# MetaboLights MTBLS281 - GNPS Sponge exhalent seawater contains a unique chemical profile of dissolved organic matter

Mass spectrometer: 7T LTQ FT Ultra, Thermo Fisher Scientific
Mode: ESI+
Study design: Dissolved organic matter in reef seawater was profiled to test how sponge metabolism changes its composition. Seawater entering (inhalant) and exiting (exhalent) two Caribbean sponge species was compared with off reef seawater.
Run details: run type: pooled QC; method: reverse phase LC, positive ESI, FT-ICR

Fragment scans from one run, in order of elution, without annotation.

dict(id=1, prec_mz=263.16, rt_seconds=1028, peakList=[
    (173.100,28),
    (175.100,25),
    (185.110,45),
    (188.955,44),
    (192.932,21),
    (199.206,36),
    (203.159,110),
    (217.259,116),
    (218.229,26),
    (219.116,46),
    (221.128,46),
    (227.051,48),
    (235.006,77),
    (245.080,999)
])

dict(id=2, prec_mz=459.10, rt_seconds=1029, peakList=[
    (249.165,92),
    (295.147,137),
    (296.257,129),
    (313.216,123),
    (314.146,105),
    (395.043,124),
    (399.169,68),
    (413.183,131),
    (414.179,75),
    (422.370,72),
    (423.139,278),
    (440.198,333),
    (441.093,999),
    (442.095,59)
])

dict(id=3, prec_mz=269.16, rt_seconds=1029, peakList=[
    (124.940,27),
    (149.023,47),
    (155.048,32),
    (173.197,51),
    (199.166,45),
    (201.115,419),
    (209.132,79),
    (223.091,72),
    (224.151,57),
    (225.155,44),
    (227.076,39),
    (233.071,90),
    (241.289,66),
    (251.051,999)
])

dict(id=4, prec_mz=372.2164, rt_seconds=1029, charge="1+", peakList=[
    (270.140,40),
    (308.182,37),
    (309.191,42),
    (311.164,41),
    (326.189,108),
    (327.078,65),
    (328.081,26),
    (329.101,27),
    (336.170,320),
    (337.175,40),
    (341.342,24),
    (353.165,107),
    (354.116,999),
    (355.082,165)
])

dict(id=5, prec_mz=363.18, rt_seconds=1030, peakList=[
    (235.025,91),
    (281.282,48),
    (299.190,77),
    (301.166,41),
    (303.071,68),
    (307.047,50),
    (317.120,152),
    (318.130,43),
    (319.092,76),
    (327.246,187),
    (335.136,52),
    (344.411,102),
    (345.156,999),
    (345.988,124)
])

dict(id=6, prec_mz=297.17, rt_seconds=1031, peakList=[
    (209.102,32),
    (212.984,34),
    (222.115,31),
    (225.092,43),
    (233.113,53),
    (235.133,36),
    (237.159,128),
    (250.997,189),
    (253.160,36),
    (261.047,194),
    (265.167,63),
    (269.186,85),
    (279.084,999),
    (280.155,93)
])

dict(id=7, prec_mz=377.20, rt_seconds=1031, peakList=[
    (249.090,58),
    (250.062,42),
    (277.165,35),
    (299.056,43),
    (313.111,76),
    (317.060,72),
    (323.200,49),
    (331.082,164),
    (332.249,42),
    (333.069,43),
    (341.127,200),
    (358.162,190),
    (359.157,999),
    (360.156,69)
])

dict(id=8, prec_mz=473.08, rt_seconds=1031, peakList=[
    (327.058,117),
    (345.053,241),
    (346.133,71),
    (409.177,100),
    (410.342,61),
    (412.242,54),
    (413.238,68),
    (419.146,58),
    (427.095,160),
    (429.052,85),
    (436.236,71),
    (437.174,183),
    (454.157,569),
    (455.102,999)
])

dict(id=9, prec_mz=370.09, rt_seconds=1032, peakList=[
    (139.070,340),
    (243.169,89),
    (244.092,77),
    (307.232,135),
    (323.097,115),
    (324.143,77),
    (325.104,270),
    (326.197,114),
    (333.097,165),
    (334.159,106),
    (334.889,141),
    (351.157,672),
    (352.257,999),
    (353.157,261)
])

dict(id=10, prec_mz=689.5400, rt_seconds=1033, peakList=[
    (421.385,59),
    (523.302,92),
    (602.314,79),
    (613.180,124),
    (625.124,110),
    (636.367,69),
    (643.044,78),
    (644.041,64),
    (645.090,244),
    (653.165,265),
    (654.155,93),
    (659.400,82),
    (671.084,999),
    (672.117,638)
])

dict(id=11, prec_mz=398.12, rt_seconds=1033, peakList=[
    (138.992,323),
    (252.225,63),
    (271.040,62),
    (295.131,48),
    (334.414,118),
    (335.250,71),
    (338.218,48),
    (352.126,181),
    (353.076,148),
    (354.160,56),
    (369.062,45),
    (379.101,308),
    (380.099,999),
    (381.114,192)
])

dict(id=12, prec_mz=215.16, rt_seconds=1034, peakList=[
    (131.075,18),
    (145.087,21),
    (156.031,20),
    (157.183,33),
    (159.057,37),
    (165.140,16),
    (169.032,28),
    (171.146,22),
    (173.006,87),
    (174.032,18),
    (185.072,20),
    (186.976,111),
    (197.038,999),
    (200.190,28)
])
